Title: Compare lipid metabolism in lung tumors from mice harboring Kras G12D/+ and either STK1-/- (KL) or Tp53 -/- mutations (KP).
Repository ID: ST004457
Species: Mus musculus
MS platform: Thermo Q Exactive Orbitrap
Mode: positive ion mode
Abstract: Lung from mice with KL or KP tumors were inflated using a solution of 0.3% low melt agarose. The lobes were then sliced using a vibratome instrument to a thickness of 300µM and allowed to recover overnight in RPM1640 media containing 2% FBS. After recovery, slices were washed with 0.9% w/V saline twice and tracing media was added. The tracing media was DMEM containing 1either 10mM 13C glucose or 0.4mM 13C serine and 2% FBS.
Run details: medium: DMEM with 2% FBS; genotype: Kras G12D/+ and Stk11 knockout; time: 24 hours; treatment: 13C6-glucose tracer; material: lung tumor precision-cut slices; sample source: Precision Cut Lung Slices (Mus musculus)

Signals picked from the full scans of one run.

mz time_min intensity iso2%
664.587 14.19 7.1e6 15
547.558 14.19 1.6e6 -
551.571 14.19 1.3e6 -
550.568 14.19 1.0e6 -
1270.236 14.20 2.3e6 42
567.575 14.20 1.8e6 -
688.588 14.20 1.7e6 -
558.545 14.20 1.7e6 -
540.534 14.20 1.6e6 -
654.666 14.20 1.6e6 -
876.684 14.20 1.3e6 -
677.655 14.20 1.3e6 -
548.561 14.20 1.1e6 -
1292.218 14.21 1.6e6 48
907.259 14.21 1.4e6 54
605.551 14.22 3.1e6 -
1553.381 14.22 1.3e6 -
553.519 14.22 7.0e6 -
644.666 14.22 1.3e6 -
1303.297 14.22 1.0e6 73
662.676 14.23 2.1e6 78
661.672 14.23 1.4e6 -
642.659 14.23 1.3e6 -
659.665 14.23 1.1e6 -
638.646 14.23 1.0e6 -
643.661 14.23 9.1e5 -
612.608 14.24 5.6e6 13
622.578 14.24 4.6e6 -
707.677 14.24 4.3e6 15
686.585 14.24 4.0e6 -
818.664 14.24 3.3e6 19
575.502 14.24 2.3e6 -
636.639 14.24 1.8e6 -
656.656 14.24 1.6e6 96
640.652 14.24 1.3e6 -
920.753 14.24 1.3e6 -
1575.363 14.24 1.1e6 66
570.546 14.25 9.3e6 -
828.684 14.25 3.0e6 17
654.649 14.25 3.0e6 -
1419.270 14.25 1.1e6 -
902.700 14.25 1.0e6 -
668.625 14.26 2.7e6 -
660.669 14.26 2.0e6 -
1031.809 14.27 1.2e6 -
1554.385 14.27 1.0e6 -
803.636 14.28 3.2e6 -
820.734 14.29 6.5e6 39
940.739 14.29 4.8e6 -
824.746 14.29 3.4e6 84
814.714 14.29 3.1e6 -
983.883 14.29 2.5e6 -
847.690 14.29 2.0e6 -
652.660 14.29 1.6e6 -
836.788 14.29 1.2e6 -
639.655 14.29 1.1e6 -
589.568 14.29 1.1e6 -
828.761 14.29 1.0e6 -
1420.274 14.29 9.9e5 -
838.794 14.29 9.6e5 -
1270.160 14.29 8.9e5 -
832.775 14.29 8.8e5 -
802.633 14.30 5.6e6 -
927.742 14.30 5.5e6 23
790.692 14.30 4.4e6 -
629.623 14.30 2.5e6 -
627.616 14.30 1.8e6 -
625.610 14.30 1.5e6 -
606.626 14.30 1.4e6 -
992.756 14.30 1.4e6 -
591.575 14.30 1.3e6 -
602.612 14.30 1.3e6 -
641.663 14.30 1.3e6 -
804.639 14.30 1.2e6 -
643.670 14.30 1.1e6 -
586.558 14.30 9.6e5 -
605.622 14.30 9.4e5 -
884.771 14.31 5.2e6 -
622.537 14.31 3.9e6 15
594.585 14.31 3.6e6 -
596.592 14.31 3.5e6 -
592.578 14.31 3.0e6 -
771.648 14.31 3.0e6 -
619.527 14.31 2.9e6 -
598.598 14.31 2.3e6 -
600.555 14.31 1.9e6 -
590.572 14.31 1.8e6 -
608.633 14.31 1.6e6 92
588.565 14.31 1.1e6 -
848.737 14.31 9.7e5 -
852.684 14.32 2.7e6 -
943.716 14.32 1.8e6 -
597.545 14.32 1.5e6 -
604.618 14.32 1.4e6 -
600.605 14.32 1.4e6 -
673.596 14.33 2.8e6 -
635.574 14.33 2.4e6 -
902.760 14.33 1.9e6 -
1030.805 14.33 1.4e6 -
787.622 14.33 1.4e6 -
633.568 14.34 4.0e6 -
628.551 14.34 3.5e6 -
845.726 14.34 1.5e6 49
564.615 14.34 1.3e6 -
758.383 14.34 9.9e5 -
547.558 14.35 7.3e6 -
828.648 14.35 7.0e6 -
845.663 14.35 5.4e6 -
584.601 14.35 4.9e6 -
587.612 14.35 2.4e6 -
791.696 14.35 2.2e6 -
861.637 14.35 1.7e6 -
589.618 14.35 1.3e6 -
647.615 14.35 1.3e6 -
562.558 14.35 1.2e6 -
942.746 14.35 1.1e6 -
639.589 14.35 1.1e6 -
587.550 14.35 1.0e6 -
599.652 14.35 1.0e6 -
957.789 14.35 9.4e5 -
887.826 14.35 9.0e5 -
549.565 14.36 8.1e6 -
551.571 14.36 5.9e6 -
1132.045 14.36 4.8e6 34
545.551 14.36 4.7e6 -
582.595 14.36 4.4e6 -
1225.139 14.36 3.9e6 49
580.588 14.36 3.7e6 -
570.585 14.36 3.5e6 -
593.491 14.36 3.2e6 -
585.605 14.36 3.0e6 -
543.544 14.36 2.6e6 -
564.565 14.36 2.5e6 -
588.615 14.36 1.7e6 -
544.548 14.36 1.5e6 -
958.788 14.36 1.4e6 -
1022.818 14.36 1.3e6 -
589.557 14.36 1.3e6 -
560.601 14.36 1.3e6 -
578.612 14.36 1.2e6 -
695.620 14.36 1.1e6 -
566.621 14.36 1.0e6 -
582.625 14.36 1.0e6 -
556.587 14.36 1.0e6 -
567.575 14.36 5.9e6 -
565.568 14.36 5.3e6 -
606.618 14.36 3.7e6 25
563.561 14.36 3.5e6 -
566.572 14.36 3.2e6 -
546.555 14.36 3.0e6 -
583.598 14.36 2.8e6 -
553.578 14.36 2.4e6 -
571.589 14.36 2.2e6 -
554.581 14.36 2.0e6 -
578.581 14.36 1.8e6 -
694.617 14.36 1.4e6 -
562.608 14.36 1.3e6 -
580.527 14.36 1.2e6 -
580.618 14.36 1.0e6 -
597.645 14.36 9.3e5 -
593.632 14.36 9.1e5 -
845.683 14.37 8.2e6 -
569.582 14.37 4.4e6 -
586.608 14.37 3.7e6 -
561.555 14.37 1.7e6 -
558.595 14.37 1.1e6 -
866.663 14.37 9.0e5 -
651.532 14.38 2.5e6 -
849.696 14.38 8.9e5 -
596.561 14.39 8.9e6 -
631.566 14.39 7.5e6 -
629.551 14.39 7.3e6 -
876.648 14.39 4.9e6 19
878.700 14.39 2.1e6 -
601.518 14.39 2.0e6 -
936.838 14.39 1.5e6 -
865.553 14.39 1.3e6 -
821.663 14.39 1.0e6 -
862.640 14.39 9.8e5 -
1008.896 14.39 9.3e5 -
974.808 14.40 3.7e6 -
846.686 14.40 2.1e6 -
822.671 14.40 1.0e6 -
975.812 14.43 9.8e5 -
675.532 14.44 1.2e6 -
854.698 14.44 8.9e5 -
670.577 14.45 1.0e7 -
973.805 14.45 9.4e6 -
835.777 14.45 4.6e6 73
996.802 14.45 3.4e6 -
650.716 14.45 2.9e6 -
1004.865 14.45 2.6e6 -
869.733 14.45 1.5e6 -
647.706 14.45 1.3e6 -
843.803 14.45 1.2e6 -
1023.821 14.45 1.0e6 -
849.824 14.45 9.8e5 81
831.763 14.46 5.2e6 106
829.756 14.46 4.5e6 -
696.626 14.46 2.7e6 -
839.789 14.46 2.0e6 62
969.762 14.46 1.7e6 -
873.705 14.46 1.6e6 -
845.810 14.46 1.5e6 98
648.709 14.47 2.4e6 -
948.883 14.47 1.4e6 -
918.695 14.48 1.1e7 15
839.698 14.48 9.2e6 -
638.676 14.48 7.8e6 95
825.743 14.48 6.3e6 49
636.669 14.48 6.2e6 -
642.690 14.48 5.5e6 55
645.543 14.48 4.6e6 14
634.662 14.48 3.7e6 -
652.723 14.48 3.2e6 71
646.611 14.48 2.6e6 -
997.805 14.48 2.4e6 -
646.703 14.48 2.3e6 -
649.713 14.48 1.8e6 -
1005.868 14.48 1.8e6 -
658.640 14.48 1.7e6 -
648.554 14.48 1.3e6 -
654.616 14.48 1.2e6 -
658.743 14.48 1.0e6 -
608.560 14.49 8.8e6 22
623.561 14.49 2.3e6 -
846.293 14.49 1.6e6 47
656.736 14.49 1.4e6 -
886.823 14.49 1.4e6 -
892.678 14.49 9.1e5 -
693.613 14.50 3.0e6 -
673.577 14.50 2.1e6 -
695.558 14.50 1.2e6 -
659.583 14.53 5.6e6 66
657.577 14.53 3.8e6 -
656.571 14.53 3.5e6 -
658.579 14.53 2.8e6 -
944.711 14.53 2.2e6 -
603.533 14.54 8.5e6 -
654.567 14.54 3.8e6 -
947.880 14.54 2.4e6 -
854.723 14.54 2.1e6 -
619.507 14.54 9.7e5 -
653.548 14.55 5.1e6 10
613.556 14.55 1.9e6 -
851.698 14.55 1.5e6 -
566.550 14.55 9.4e5 -
654.658 14.56 9.2e6 56
664.692 14.56 3.9e6 -
658.671 14.56 3.1e6 -
945.714 14.56 1.3e6 -
716.619 14.56 1.3e6 -
977.757 14.56 1.1e6 -
709.692 14.57 9.7e5 -
672.626 14.57 8.2e6 15
733.599 14.57 6.7e6 61
731.593 14.57 4.7e6 -
660.678 14.57 3.8e6 108
666.698 14.57 2.7e6 64
728.582 14.58 3.4e6 58
854.664 14.58 2.0e6 -
665.695 14.58 1.7e6 -
670.712 14.58 9.2e5 -
828.648 14.59 4.5e6 -
852.701 14.59 9.2e5 -
651.533 14.60 1.9e6 -
811.795 14.60 1.4e6 -
629.551 14.61 6.3e6 -
658.611 14.61 2.7e6 -
655.566 14.62 5.6e6 -
677.548 14.62 2.8e6 13
847.677 14.62 1.0e6 -
826.635 14.62 9.5e5 -
810.792 14.63 2.2e6 -
860.735 14.63 1.0e6 -
995.711 14.63 1.0e6 31
844.731 14.63 4.2e6 -
921.756 14.64 1.9e6 -
666.603 14.65 2.2e6 -
622.577 14.65 1.4e6 -
754.692 14.65 1.2e6 -
669.614 14.65 1.2e6 -
551.540 14.65 9.4e5 -
905.747 14.66 1.1e6 -
662.645 14.67 6.8e6 16
920.753 14.67 2.6e6 -
922.720 14.67 1.0e6 -
920.710 14.68 4.7e6 -
644.634 14.68 4.6e6 14
1414.976 14.68 1.3e6 47
923.721 14.68 1.3e6 45
667.607 14.68 1.1e6 -
1397.949 14.68 9.7e5 -
569.550 14.68 8.8e5 -
919.715 14.69 1.2e6 -
607.566 14.70 1.8e6 -
959.883 14.70 8.7e6 -
904.744 14.70 3.4e6 -
853.747 14.70 2.0e6 -
1398.953 14.70 1.0e6 -
872.702 14.71 2.0e6 -
1499.412 14.71 2.0e6 89
874.709 14.71 9.3e5 53
861.774 14.72 6.0e6 -
708.596 14.72 1.9e6 -
589.556 14.72 1.2e6 -
1028.864 14.72 9.3e5 -
832.679 14.72 8.9e5 -
704.582 14.73 3.4e6 76
921.714 14.73 3.0e6 -
707.593 14.73 2.5e6 -
709.599 14.74 2.9e6 51
935.790 14.74 1.0e6 -
1033.899 14.75 2.5e6 -
1632.432 14.75 1.5e6 -
1502.409 14.75 1.3e6 -
852.744 14.76 3.1e6 -
550.491 14.76 2.6e6 -
860.770 14.77 9.6e6 -
648.593 14.77 9.5e6 -
960.887 14.77 3.2e6 -
934.786 14.77 1.6e6 -
853.769 14.77 1.6e6 -
919.748 14.77 1.0e6 -
875.779 14.77 1.2e6 -
600.608 14.78 9.6e5 -
928.775 14.79 3.7e6 -
624.593 14.79 3.0e6 -
1627.476 14.79 2.8e6 76
676.660 14.80 7.1e6 29
549.488 14.80 6.5e6 -
821.664 14.80 4.4e6 -
852.766 14.80 2.5e6 -
759.573 14.80 1.6e6 -
1498.410 14.80 1.3e6 -
864.776 14.80 1.3e6 -
946.698 14.80 1.3e6 -
1034.902 14.80 1.2e6 -
1708.456 14.80 1.1e6 -
699.647 14.81 1.1e6 49
1634.439 14.81 9.8e5 -
836.771 14.81 9.3e5 -
930.781 14.82 1.0e6 -
685.599 14.83 7.0e6 75
680.582 14.83 5.4e6 51
843.684 14.83 3.7e6 -
1032.896 14.83 3.5e6 -
625.596 14.83 1.2e6 -
683.592 14.84 5.0e6 -
890.724 14.84 4.2e6 -
945.695 14.84 1.7e6 -
984.275 14.84 9.7e5 -
695.631 14.84 9.0e5 -
929.779 14.84 2.7e6 -
980.278 14.84 2.4e6 85
707.542 14.84 1.9e6 -
523.472 14.84 1.7e6 -
840.729 14.84 1.7e6 -
1707.450 14.84 1.4e6 -
828.685 14.84 1.2e6 -
846.753 14.85 2.0e6 29
737.580 14.85 1.7e6 -
943.748 14.85 1.6e6 -
620.634 14.85 1.3e6 -
806.570 14.87 2.0e6 -
998.817 14.87 1.9e6 -
1706.447 14.87 1.3e6 -
1703.499 14.87 1.1e6 -
804.685 14.87 1.0e6 -
841.732 14.87 9.7e5 -
551.540 14.87 9.6e5 -
858.694 14.88 1.3e6 -
1701.492 14.88 1.2e6 -
551.504 14.90 5.1e6 -
761.590 14.90 1.6e6 -
860.677 14.90 1.4e6 -
719.579 14.90 1.2e6 -
730.539 14.90 9.5e5 -
704.523 14.90 8.9e5 -
735.615 14.91 1.4e6 59
1441.995 14.91 1.7e6 -
940.797 14.91 1.4e6 -
692.619 14.91 1.4e6 -
599.503 14.91 1.3e6 -
730.598 14.91 9.5e5 72
1423.965 14.92 1.6e6 47
861.681 14.92 9.2e5 -
926.780 14.93 4.1e6 -
552.507 14.93 2.0e6 -
1702.495 14.93 1.7e6 -
1440.991 14.94 1.8e6 -
573.488 14.94 1.2e6 -
733.609 14.94 1.1e6 -
674.608 14.95 3.6e6 15
879.745 14.95 1.7e6 -
830.700 14.96 4.1e6 -
968.761 14.96 4.0e6 -
938.792 14.96 3.6e6 -
911.789 14.96 2.1e6 -
657.582 14.96 1.6e6 -
